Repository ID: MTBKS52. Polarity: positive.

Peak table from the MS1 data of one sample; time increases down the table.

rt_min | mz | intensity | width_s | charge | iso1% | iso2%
1.28 | 158.969 | 2.1e1 | 4 | - | - | -
1.29 | 184.079 | 1.3e1 | 4 | - | - | -
1.30 | 148.063 | 5.6e1 | 8 | - | - | -
1.30 | 306.001 | 1.5e1 | 3 | - | - | -
1.31 | 152.061 | 6.9e1 | 4 | - | - | -
1.31 | 130.050 | 4.8e1 | 6 | - | - | -
1.33 | 136.063 | 7.9e1 | 3 | - | - | -
1.33 | 455.100 | 1.2e1 | 5 | - | - | -
1.33 | 545.094 | 7.1e0 | 3 | - | - | -
1.33 | 264.064 | 6.3e0 | 5 | - | - | -
1.34 | 124.038 | 4.2e1 | 6 | - | - | -
1.34 | 189.044 | 3.0e1 | 3 | - | - | -
1.34 | 130.972 | 2.0e1 | 5 | - | - | -
1.34 | 116.079 | 9.1e0 | 5 | - | - | -
1.35 | 102.056 | 1.4e1 | 4 | - | - | -
1.36 | 113.968 | 2.1e1 | 3 | - | - | -
1.36 | 381.963 | 5.3e0 | 4 | - | - | -
1.38 | 115.040 | 1.7e1 | 4 | - | - | -
1.38 | 117.942 | 7.1e0 | 4 | - | - | -
1.39 | 148.066 | 4.9e1 | 5 | - | - | -
1.40 | 141.960 | 2.0e1 | 6 | - | - | -
1.40 | 379.988 | 9.3e0 | 4 | - | - | -
1.41 | 127.043 | 2.9e1 | 4 | - | - | -
1.42 | 104.053 | 3.4e1 | 8 | - | - | -
1.42 | 101.026 | 8.1e0 | 11 | - | - | -
1.42 | 298.991 | 4.1e0 | 3 | - | - | -
1.43 | 432.993 | 1.2e1 | 3 | - | - | -
1.44 | 113.024 | 3.7e1 | 3 | - | - | -
1.45 | 308.098 | 5.3e1 | 3 | - | - | -
1.45 | 120.066 | 7.3e0 | 4 | - | - | -
1.47 | 148.064 | 4.7e1 | 7 | - | - | -
1.47 | 455.001 | 1.1e1 | 4 | - | - | -
1.47 | 123.011 | 1.1e1 | 6 | - | - | -
1.48 | 143.040 | 5.5e1 | 5 | 1 | 8 | -
1.49 | 405.984 | 4.1e1 | 5 | - | - | -
1.49 | 102.049 | 7.8e0 | 5 | - | - | -
1.50 | 222.070 | 6.8e1 | 3 | - | - | -
1.50 | 113.027 | 5.8e1 | 5 | - | - | -
1.50 | 228.061 | 1.9e1 | 4 | - | - | -
1.51 | 125.029 | 5.2e1 | 3 | - | - | -
